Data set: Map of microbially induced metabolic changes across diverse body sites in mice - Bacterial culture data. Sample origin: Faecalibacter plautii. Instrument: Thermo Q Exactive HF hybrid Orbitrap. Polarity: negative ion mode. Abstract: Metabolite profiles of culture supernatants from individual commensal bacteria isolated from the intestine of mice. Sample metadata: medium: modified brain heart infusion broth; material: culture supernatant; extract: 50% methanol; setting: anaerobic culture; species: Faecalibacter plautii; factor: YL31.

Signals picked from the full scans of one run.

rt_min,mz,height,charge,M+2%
7.64,333.105,1.4e4,-,-
7.64,112.992,1.1e4,-,-
7.64,611.265,1.1e4,-,-
7.65,523.250,9.8e4,1,-
7.65,112.963,6.2e4,-,-
7.66,516.247,8.8e4,1,4
7.66,272.160,7.9e4,1,-
7.66,628.261,3.9e4,1,-
7.66,184.072,2.6e4,-,-
7.66,259.985,1.9e4,-,-
7.66,591.237,1.2e4,-,-
7.66,584.234,1.2e4,1,-
7.66,225.060,1.1e4,-,-
7.66,318.156,1.1e4,-,-
7.66,621.215,1.1e4,-,-
7.67,114.055,8.7e4,1,-
7.67,257.077,8.1e4,1,-
7.67,553.228,7.4e4,1,6
7.67,182.043,5.5e4,-,-
7.67,586.285,2.3e4,1,-
7.67,329.043,1.1e4,-,-
7.69,629.328,1.5e4,1,-
7.70,286.092,5.0e4,1,-
7.70,226.130,4.1e4,1,-
7.70,378.176,1.1e4,-,-
7.71,113.007,6.3e4,-,-
7.71,112.963,4.4e4,-,-
7.71,323.082,2.9e4,1,-
7.71,226.801,1.5e4,3,-
7.71,391.069,1.1e4,-,-
7.71,271.069,1.1e4,-,-
7.73,274.118,4.2e4,1,-
7.74,156.077,6.9e4,1,-
7.75,289.079,8.6e4,1,-
7.75,215.066,8.4e4,1,-
7.75,284.160,6.1e4,1,-
7.75,470.187,4.6e4,1,-
7.75,461.271,3.6e4,1,-
7.75,618.258,3.6e4,1,-
7.75,359.132,1.5e4,-,-
7.75,357.066,1.3e4,-,-
7.75,415.197,1.2e4,-,-
7.75,283.053,1.2e4,-,-
7.76,243.061,8.1e4,1,-
7.76,112.963,4.9e4,-,-
7.76,588.196,4.0e4,1,-
7.76,228.098,3.6e4,1,-
7.76,657.323,3.5e4,1,10
7.76,328.186,3.0e4,1,-
7.76,193.072,2.3e4,-,-
7.76,401.067,2.1e4,-,-
7.76,353.092,1.9e4,-,-
7.76,237.098,1.9e4,-,-
7.76,312.116,1.4e4,-,-
7.78,277.118,1.0e5,1,-
7.78,243.145,6.8e4,1,-
7.78,363.187,3.6e4,-,-
7.78,309.132,3.5e4,1,34
7.78,358.172,2.6e4,-,-
7.78,332.138,1.7e4,-,-
7.78,345.105,1.7e4,-,-
7.78,491.281,1.4e4,-,-
7.78,274.153,1.0e4,-,-
7.79,523.213,1.6e4,1,-
7.79,408.176,1.5e4,-,-
7.79,376.153,1.2e4,-,-
7.79,511.286,1.2e4,-,-
7.80,363.177,9.5e4,1,-
7.80,358.197,6.7e4,1,-
7.80,615.312,2.3e4,1,-
7.80,319.090,1.9e4,-,-
7.80,146.082,1.2e4,-,-
7.80,306.144,1.0e4,-,-
7.81,258.145,9.7e4,1,-
7.81,511.215,1.7e4,1,-
7.81,309.155,1.1e4,-,-
7.83,278.113,2.7e4,-,-
7.83,304.129,2.0e4,1,-
7.84,495.187,9.4e4,1,4
7.84,401.128,4.7e4,1,-
7.84,287.067,4.6e4,-,-
7.84,366.163,2.3e4,-,-
7.84,383.228,2.2e4,1,-
7.84,173.092,2.0e4,-,-
7.84,357.213,1.8e4,-,-
7.84,563.174,1.3e4,1,-
7.85,299.121,7.3e4,1,-
7.85,358.124,1.7e4,-,-
7.86,455.100,5.7e4,1,-
7.86,302.171,5.1e4,1,-
7.86,314.134,1.8e4,-,-
7.86,179.055,1.8e4,-,-
7.88,161.045,7.2e4,1,-
7.88,279.097,6.0e4,1,-
7.88,540.229,1.6e4,-,-
7.88,228.798,1.5e4,-,-
7.88,101.024,1.3e4,-,-
7.89,121.913,3.9e4,-,-
7.89,249.807,3.1e4,-,-
7.89,123.911,1.6e4,-,-
7.90,98.906,1.9e4,-,-
7.90,136.861,1.3e4,-,-
7.90,336.155,1.1e4,-,-
7.91,249.090,1.0e5,1,5
7.91,281.110,6.1e4,1,-
7.91,415.218,1.8e4,1,-
7.91,349.098,1.3e4,-,-
7.91,439.218,1.1e4,-,-
7.93,643.310,7.1e4,1,-
7.93,356.181,3.2e4,1,-
7.93,316.113,2.8e4,-,-
7.93,327.129,1.3e4,-,-
7.93,469.203,1.2e4,-,-
7.93,317.077,1.1e4,-,-
7.93,486.255,1.0e4,-,-
7.94,512.270,9.1e4,1,-
7.94,292.129,4.0e4,1,-
7.94,324.080,3.9e4,-,-
7.94,226.801,3.6e4,-,-
7.94,408.176,2.7e4,-,-
7.94,358.197,2.6e4,-,-
7.94,226.799,2.0e4,-,-
7.94,273.087,1.6e4,1,-
7.94,603.284,1.4e4,-,-
7.95,136.862,3.9e4,-,-
7.95,644.339,1.7e4,1,-
7.97,134.864,9.7e4,-,-
7.97,302.171,8.1e4,1,-
7.97,134.865,6.8e4,-,-
7.97,338.132,6.4e4,1,-
7.97,319.090,1.8e4,-,-
7.97,326.132,1.3e4,-,-
7.98,687.417,6.3e4,1,7
7.98,206.102,4.9e4,1,-
7.98,260.103,3.5e4,-,-
7.98,468.280,3.5e4,1,-
7.98,576.232,2.0e4,-,-
7.98,696.391,1.4e4,1,-
7.98,400.218,1.3e4,-,-
7.98,146.082,1.2e4,-,-
7.98,672.333,1.2e4,-,-
7.99,242.077,9.1e4,1,-
7.99,626.313,7.3e4,1,-
7.99,314.171,5.4e4,1,-
7.99,378.176,4.2e4,1,-
7.99,544.242,3.9e4,1,-
7.99,285.105,2.6e4,-,-
7.99,212.114,1.9e4,-,-
7.99,129.103,1.5e4,-,-
7.99,313.114,1.3e4,-,-
7.99,303.166,1.1e4,-,-
7.99,349.171,1.1e4,-,-
8.00,602.281,7.2e4,1,-
8.00,314.132,3.7e4,-,-
8.00,324.166,2.3e4,-,-
8.00,322.139,1.6e4,-,-
8.02,408.080,1.7e4,-,-
8.02,672.234,1.6e4,-,-
8.02,322.011,1.1e4,-,-
8.03,230.063,6.7e4,-,-
8.03,229.079,6.3e4,-,-
8.03,230.113,5.3e4,-,-
8.03,254.025,3.2e4,-,-
8.03,158.043,2.6e4,-,-
8.03,72.009,2.3e4,-,-
8.03,284.160,2.3e4,-,-
8.03,202.011,2.2e4,-,-
8.03,386.119,2.2e4,-,-
8.03,225.048,1.7e4,-,-
8.03,413.239,1.6e4,-,-
8.03,515.207,1.5e4,-,-
8.03,119.047,1.5e4,-,-
8.03,352.147,1.3e4,-,-
8.03,617.295,1.1e4,-,-
8.04,431.138,8.1e4,1,-
8.04,156.027,7.3e4,-,-
8.04,630.296,6.9e4,-,-
8.04,116.071,4.8e4,-,-
8.04,343.197,4.7e4,1,-
8.04,523.087,3.5e4,-,-
8.04,290.113,3.5e4,-,-
8.04,61.988,2.9e4,-,-
8.04,357.213,2.2e4,-,-
8.04,342.140,1.8e4,-,-
8.04,233.969,1.8e4,-,-
8.04,349.100,1.7e4,-,-
8.04,528.152,1.7e4,-,-
8.04,273.051,1.6e4,-,-
8.04,261.924,1.5e4,-,-
8.04,469.019,1.4e4,-,-
8.04,241.118,1.3e4,-,-
8.04,199.069,1.3e4,-,-
8.04,363.176,1.1e4,-,-
8.04,357.140,1.1e4,-,-
8.04,172.957,1.1e4,-,-
8.05,223.083,1.0e5,1,-
8.05,377.084,9.4e4,1,29
8.05,344.192,8.4e4,-,-
8.05,397.218,4.9e4,-,-
8.05,718.373,4.8e4,1,-
8.05,331.103,4.6e4,-,-
8.05,390.198,4.5e4,-,-
8.05,271.090,4.5e4,-,-
8.05,315.166,4.3e4,1,-
8.05,193.072,3.9e4,-,-
8.05,344.181,3.5e4,1,-
8.05,290.087,3.1e4,-,-
8.05,400.090,3.0e4,-,-
8.05,471.073,2.9e4,-,-
8.05,113.007,2.4e4,-,-
8.05,484.275,2.1e4,1,-
8.05,476.150,1.8e4,-,-
8.05,260.126,1.7e4,-,-
8.05,142.981,1.6e4,-,-
8.05,349.097,1.6e4,-,-
8.05,286.077,1.5e4,-,-
8.05,393.186,1.5e4,-,-
8.05,356.142,1.4e4,-,-
8.05,404.103,1.4e4,-,-
8.05,401.202,1.3e4,-,-
8.05,522.291,1.2e4,1,-
8.05,278.123,1.1e4,-,-
8.06,559.233,4.8e4,-,-
8.06,265.093,2.6e4,-,-
8.07,292.129,8.7e4,-,-
8.07,278.113,6.9e4,-,-
8.07,227.103,6.1e4,-,-
8.07,472.239,5.7e4,-,-
8.07,548.245,3.7e4,-,-
8.07,358.158,3.2e4,-,-
8.07,262.085,2.0e4,-,-
8.07,312.116,1.8e4,-,-
8.07,303.062,1.5e4,-,-
8.07,218.115,1.4e4,-,-
8.07,350.134,1.3e4,-,-
8.09,250.093,8.9e4,1,-
8.09,208.082,1.3e4,-,-
8.09,364.148,1.1e4,-,-
8.10,155.873,6.8e4,-,-
8.10,267.095,6.5e4,-,-
8.10,330.177,4.8e4,-,-
8.10,439.218,3.2e4,1,-
8.10,253.079,2.8e4,-,-
8.10,134.865,2.7e4,-,-
8.10,360.176,2.7e4,-,-
8.10,136.862,1.6e4,-,-
8.10,335.082,1.1e4,-,-
8.11,241.079,9.8e4,-,-
8.11,349.160,2.8e4,1,-
8.11,473.223,2.6e4,1,-
8.11,276.101,2.2e4,-,-
8.11,113.008,1.9e4,-,-
8.11,386.152,1.6e4,-,-
8.11,302.134,1.5e4,-,-
8.11,688.326,1.4e4,-,-
8.11,310.113,1.2e4,-,-
8.11,320.127,1.2e4,-,-
8.11,459.244,1.2e4,-,-
8.11,445.228,1.1e4,-,-
8.13,237.087,9.7e4,1,-
8.13,369.212,3.8e4,1,-
8.13,327.166,1.9e4,-,-
8.13,574.253,1.7e4,-,-
8.13,525.229,1.2e4,-,-
8.13,440.249,1.2e4,-,-
8.13,331.140,1.1e4,-,-
8.14,293.113,8.2e4,-,-
8.14,330.165,7.3e4,-,-
8.14,174.076,5.8e4,-,-
8.14,435.198,5.8e4,-,-
8.14,198.049,5.2e4,-,-
8.14,406.192,3.8e4,1,-
8.14,364.161,1.6e4,-,-
8.14,300.155,1.3e4,-,-
8.14,526.213,1.3e4,-,-
8.15,326.132,1.0e5,-,-
8.15,279.097,5.1e4,-,-
8.15,505.195,5.0e4,-,-
8.15,360.187,4.8e4,-,-
8.15,277.085,4.2e4,-,-
8.15,332.181,2.4e4,-,-
8.15,242.125,2.1e4,-,-
8.15,386.203,2.0e4,-,-
8.15,275.069,1.9e4,-,-
8.15,191.049,1.7e4,-,-
8.15,295.092,1.7e4,-,-
8.16,312.116,8.9e4,-,-
8.16,306.093,5.8e4,1,-
8.16,309.108,5.5e4,-,-
8.16,306.111,1.8e4,-,-
8.16,342.127,1.2e4,-,-
8.18,640.329,7.5e4,1,-
8.18,360.176,5.0e4,1,-
8.18,84.009,2.0e4,-,-
8.18,348.122,1.5e4,-,-
8.18,300.191,1.4e4,-,-
8.18,385.135,1.3e4,-,-
8.18,147.066,1.1e4,-,-
8.19,74.024,1.0e5,-,-
8.19,388.171,9.9e4,-,-
8.19,230.113,8.7e4,-,-
8.19,267.097,6.8e4,1,-
8.19,329.181,5.5e4,-,-
8.19,258.069,4.6e4,-,-
8.19,355.197,4.1e4,1,-
8.19,216.048,3.5e4,-,-
8.19,90.027,3.4e4,-,-
8.19,421.181,2.8e4,1,-
8.19,375.187,1.9e4,-,-
8.19,160.061,1.5e4,-,-
8.19,292.139,1.5e4,-,-
8.19,144.027,1.5e4,-,-
8.19,349.150,1.2e4,-,-
8.20,114.019,8.0e4,-,-
8.20,187.072,3.9e4,-,-
8.20,372.187,2.7e4,-,-
8.20,366.213,2.7e4,-,-
8.20,408.139,1.6e4,-,-
8.20,95.025,1.5e4,-,-
8.20,248.904,1.5e4,-,-
8.20,267.020,1.3e4,-,-
8.20,470.260,1.2e4,-,-
8.20,374.137,1.1e4,-,-
8.20,243.059,1.0e4,-,-
8.21,315.166,9.5e4,1,-
8.21,256.129,8.5e4,-,-
8.21,187.941,7.9e4,-,-
8.21,258.914,7.4e4,-,-
8.21,145.061,7.0e4,-,-
8.21,196.072,6.6e4,-,-
8.21,560.237,6.1e4,1,-
8.21,188.932,3.5e4,-,-
8.21,181.071,3.4e4,-,-
8.21,362.874,3.2e4,-,-
8.21,144.943,3.1e4,-,-
8.21,299.918,3.0e4,-,-
8.21,189.931,2.1e4,-,-
8.21,283.090,1.3e4,-,-
8.21,145.941,1.2e4,-,-
8.23,271.090,1.0e5,-,-
8.23,374.155,8.1e4,1,-
8.23,288.155,8.1e4,-,-
8.23,379.170,3.0e4,1,-
8.23,182.056,2.5e4,-,-
8.23,366.129,1.3e4,-,-
8.23,337.150,1.2e4,-,-
8.24,594.250,3.3e4,1,-
8.24,704.305,2.7e4,-,-
8.24,277.121,2.5e4,-,-
8.24,576.268,1.9e4,-,-
8.24,288.119,1.5e4,-,-
8.24,457.228,1.1e4,-,-
8.24,148.061,1.1e4,-,-
8.25,502.773,5.6e4,2,-
8.25,388.171,3.6e4,-,-
8.25,294.108,2.8e4,-,-
8.25,498.255,1.6e4,-,-
8.25,327.124,1.6e4,-,-
8.25,740.321,1.3e4,1,-
8.25,484.239,1.2e4,-,-
8.25,601.296,1.1e4,-,-
8.25,456.208,1.1e4,-,-
8.25,458.224,1.0e4,-,-
8.26,331.161,7.1e4,1,-
8.26,318.165,6.6e4,-,-
8.26,257.074,4.1e4,-,-
8.26,442.229,3.1e4,1,-
8.26,477.281,1.4e4,-,-
8.26,178.071,1.3e4,-,-
8.26,347.164,1.1e4,-,-
8.28,134.864,8.7e4,-,-
8.28,134.865,5.8e4,-,-
8.28,328.111,4.1e4,-,-
8.28,171.077,3.8e4,-,-
8.28,136.862,3.7e4,-,-
8.28,155.873,3.6e4,-,-
8.28,312.116,1.9e4,-,-
8.28,167.996,1.7e4,-,-
8.28,420.197,1.6e4,-,-
8.28,224.076,1.5e4,-,-
8.28,429.197,1.5e4,-,-
8.28,157.872,1.5e4,-,-
8.29,569.291,5.3e4,-,-
8.29,232.025,2.0e4,-,-
8.30,336.857,3.1e4,-,-
8.30,263.069,2.7e4,-,-
8.30,358.171,2.0e4,-,-
8.30,573.265,1.6e4,-,-
8.30,286.139,1.3e4,-,-
8.31,560.255,1.0e5,1,-
8.31,346.160,9.2e4,-,-
8.31,332.145,7.4e4,1,-
8.31,301.150,4.7e4,-,-
8.31,406.181,3.2e4,-,-
8.31,309.108,2.8e4,-,-
8.31,566.256,1.9e4,-,-
8.31,407.165,1.8e4,-,-
8.31,417.197,1.4e4,-,-
8.31,129.019,1.3e4,-,-
8.31,450.207,1.0e4,-,-
